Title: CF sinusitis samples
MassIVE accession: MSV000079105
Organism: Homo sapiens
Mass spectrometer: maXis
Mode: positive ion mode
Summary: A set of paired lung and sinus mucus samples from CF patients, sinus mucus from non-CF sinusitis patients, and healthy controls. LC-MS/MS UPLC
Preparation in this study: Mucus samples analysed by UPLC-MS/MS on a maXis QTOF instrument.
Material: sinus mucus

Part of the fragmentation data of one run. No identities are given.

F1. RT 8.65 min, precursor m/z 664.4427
158.9674 100
277.8436 100
305.1241 93
135.0066 85
225.8118 85
458.8678 85
601.4456 85
381.2976 77
336.9288 76
529.8201 70
415.8652 69
226.9587 68
336.8777 65
390.1861 65
530.8422 65
643.2288 63
530.8834 62
476.8045 61

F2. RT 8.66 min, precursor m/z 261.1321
175.0661 100
130.9993 47
162.1355 23
130.0715 22
174.0547 21
134.9511 20
162.9348 19
118.0731 19
146.0554 19
176.0658 19
159.0561 19
132.0103 17
147.0609 17
98.9739 16
254.9547 14
188.0686 13
190.0827 12
190.0416 12

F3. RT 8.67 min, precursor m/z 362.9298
158.9646 100
244.1496 40
226.9522 39
278.9128 37
300.8941 36
269.3017 36
279.1555 34
90.9770 34
292.8599 33
301.2187 33
318.9393 32
347.1610 29
361.2134 29
231.0577 27
345.1541 27
282.8721 25
359.2153 23
345.2465 21

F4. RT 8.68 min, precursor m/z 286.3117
175.0647 100
176.0687 51
175.0144 45
200.9288 42
186.0598 37
149.0142 35
152.9587 33
146.0626 31
200.1116 29
271.1272 26
274.1439 21
188.0686 16

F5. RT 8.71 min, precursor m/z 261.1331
175.0658 100
131.0015 66
188.0750 39
149.0111 39
146.0600 36
234.1323 35
172.0780 34
123.1127 34
163.0669 33
130.0647 31
98.9779 29
112.9907 28
189.0826 27
125.9889 25
205.1286 25
208.1468 25
176.0691 24
198.9281 24

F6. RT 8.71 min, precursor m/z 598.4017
598.3942 100
226.9557 47
144.0754 42
197.0798 37
262.9191 34
465.3578 34
507.3018 30
572.4411 29
418.8739 29
452.8213 28
133.0826 25
200.9514 24
381.3047 24
394.8901 24
327.1628 24
403.2510 24
413.1909 24
277.9299 23

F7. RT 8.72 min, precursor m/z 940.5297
398.9111 100
275.1069 96
872.5079 88
804.5489 81
757.5733 77
797.1689 74
805.5917 73
782.5873 71
105.1111 69
364.2951 68
936.7988 68
561.6219 62
738.6974 57
617.8431 56
806.5681 56
860.5684 56
428.8426 55
672.8373 55

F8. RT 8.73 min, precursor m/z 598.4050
598.3987 100
230.9306 47
312.8835 42
342.3461 41
527.1939 41
226.9486 40
490.8607 40
507.7771 39
175.9582 38
270.1516 38
395.8953 38
593.2302 38
362.9327 37
460.8694 36
357.2452 35
358.2993 34
595.3746 34
596.2199 34

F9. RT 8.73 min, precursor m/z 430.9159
158.9663 100
226.9525 92
339.2260 40
217.1577 29
363.0768 26
322.8788 26
372.8459 22
280.9106 21
409.2761 21
391.2719 19
412.3215 19
166.0898 18
227.9552 18
313.2103 17
230.9094 16
429.3078 16
312.2923 15
314.2014 15

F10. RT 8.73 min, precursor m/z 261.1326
175.0646 100
189.0798 42
188.0703 31
147.0680 29
176.0652 23
148.0634 21
112.9928 19
204.1037 18
177.1297 16
160.0667 15
116.9878 14
131.0015 13
216.9260 13
231.1061 12
146.0602 12
177.0661 9
155.1572 8
254.9197 5

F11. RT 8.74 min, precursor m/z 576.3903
576.3898 100
410.7792 27
270.9896 25
533.3074 24
479.3283 22
461.8743 21
369.1888 21
434.8560 20
158.9657 19
464.8514 19
438.8635 19
573.4854 19
251.1051 19
460.8480 19
510.9077 19
224.2117 18
573.2985 18
410.8640 17

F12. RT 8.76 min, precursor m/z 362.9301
300.8863 100
158.9662 69
361.1983 55
361.2815 50
230.0665 44
226.9538 40
301.8892 35
235.1445 34
267.1537 34
361.2376 34
159.1188 26
305.9172 26
360.3024 26
149.0215 26
325.2075 22
200.9514 18

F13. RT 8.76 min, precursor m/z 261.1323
175.0633 100
176.0731 31
162.0570 28
130.0624 27
131.0722 27
249.1191 26
131.0030 25
98.9759 23
254.9674 23
200.1116 20
242.1727 17
188.0741 16
176.1642 6

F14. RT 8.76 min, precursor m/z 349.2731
349.2704 100
174.5302 60
109.0402 40

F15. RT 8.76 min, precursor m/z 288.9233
200.9277 100
190.0800 77
268.9230 52

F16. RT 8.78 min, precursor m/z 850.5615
782.5815 100
783.5666 49
783.6005 43
159.1339 31
205.1314 31
374.9355 29
226.9543 28
184.0757 27
521.2838 27
645.2493 27
694.2549 26
719.4010 26
725.5099 25
140.9606 24
478.3267 24
724.5037 24
712.9725 23
624.8279 22

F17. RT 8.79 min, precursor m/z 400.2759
339.2192 100
321.2090 46
124.0574 40
388.7328 40
378.2337 38
156.9322 37
194.9510 37
265.2542 37
331.2287 34
331.2541 33
297.2081 32
109.1047 31
194.9329 31
242.0581 29
341.2422 29
135.0066 28
304.1722 28
381.3210 27

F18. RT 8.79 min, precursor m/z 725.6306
367.3221 100
381.3000 55
337.2650 38
368.3199 30
618.7784 25
457.1683 25
467.8857 23
369.1544 22
226.9533 21
455.0559 21
669.4447 21
343.9830 21
184.0698 20
372.8920 19
667.4843 19
550.7938 18
545.4683 17
667.5311 17

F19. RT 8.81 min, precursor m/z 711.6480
367.3202 100
368.3226 19
369.3303 18
146.9901 17
381.3210 15
226.9492 14
240.9200 14
367.9012 14
184.0698 13
353.2615 13
324.8594 12
505.1390 12
158.9651 12
331.9173 12
364.4319 12
351.1736 12
261.1086 11
647.1060 11

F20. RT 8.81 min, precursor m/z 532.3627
532.3564 100
262.9322 44
147.0070 25
390.8114 25
166.0924 23
331.9173 22
516.5417 22
292.0669 20
431.3107 20
530.3929 20
437.8492 20
421.3173 19
508.2750 19
380.8664 18
320.0243 18
530.3425 18
530.4479 18
482.8073 17

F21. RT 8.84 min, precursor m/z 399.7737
321.2145 100
135.1153 73
329.2462 61
219.2096 56
338.9190 47
241.1054 44
178.1217 44
163.0110 42
225.1125 40
151.1451 39
177.1641 39
275.2383 39
253.1275 38
194.9377 37
330.2732 37
138.0646 37
343.2267 37
207.2089 36

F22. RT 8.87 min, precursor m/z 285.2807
107.0893 100
188.0757 88
147.0697 81
174.0535 72
176.0665 67
184.0806 62
175.0618 54
259.1410 52
222.9113 45

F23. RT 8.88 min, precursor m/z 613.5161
329.2432 100
330.2462 40
331.7759 24
418.8617 23
585.1675 22
547.3149 21
330.1828 19
371.2758 19
481.3740 18
437.3496 18
522.3294 18
576.8685 18
357.1549 17
375.2438 17
268.3033 16
475.3194 15
303.0383 15
476.9088 15

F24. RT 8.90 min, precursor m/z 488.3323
488.3347 100
419.1957 18
210.2077 18
226.9544 17
376.9189 17
171.0066 16
240.9231 16
353.2615 15
447.2988 15
485.3294 15
108.0470 14
279.1189 12
267.3001 12
308.9100 12
221.0136 11
386.8791 11
444.8314 11
150.9812 11

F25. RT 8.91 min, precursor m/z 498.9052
226.9552 100
158.9619 66
322.8626 32
164.1182 30
300.8809 30
140.0712 26
359.2512 26
368.8256 26
249.1568 25
433.2016 24
472.7975 24
361.1604 22
370.8732 21
397.1555 21
294.9377 20
388.8545 20
270.9765 19
496.5519 19

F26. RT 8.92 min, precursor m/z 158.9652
146.0824 100
145.0844 64
117.0589 41
144.9295 13

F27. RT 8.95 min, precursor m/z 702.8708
226.9537 100
184.0736 79
349.2816 40
337.2723 38
549.1928 37
563.3069 37
564.5356 34
323.0684 34
398.8747 34
363.9343 33
227.9552 32
294.9420 32
398.2589 32
336.1730 32
319.1597 31
339.2855 31
423.2517 31
453.2110 30

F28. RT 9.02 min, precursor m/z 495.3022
495.3054 100
226.9527 35
382.3710 33
158.9640 32
401.0359 30
209.0839 29
427.2984 29
260.1062 29
454.2072 28
336.8850 28
300.1971 27
463.1922 26
90.9770 25
267.2123 22
333.1912 21
338.3880 20
411.1625 19
384.8344 18

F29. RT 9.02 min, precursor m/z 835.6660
430.9107 100
184.0741 83
361.2679 59
226.9502 53
678.8492 46
835.6716 40
133.0849 39
208.0034 39
498.9034 38
776.5913 38
330.2768 38
147.1083 35
478.3484 35
660.7655 35
707.4724 35
776.6379 34
832.4167 34
688.7476 33

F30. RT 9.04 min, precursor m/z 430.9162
300.8894 100
158.9634 78
226.9527 73
429.3226 71
311.2955 58
111.0822 47
166.0641 37
370.0267 33
340.2393 30
419.2609 30
323.8630 29
133.0964 28
388.2464 27
322.8716 25
164.1488 22
353.2353 19
429.1806 17
144.1160 4
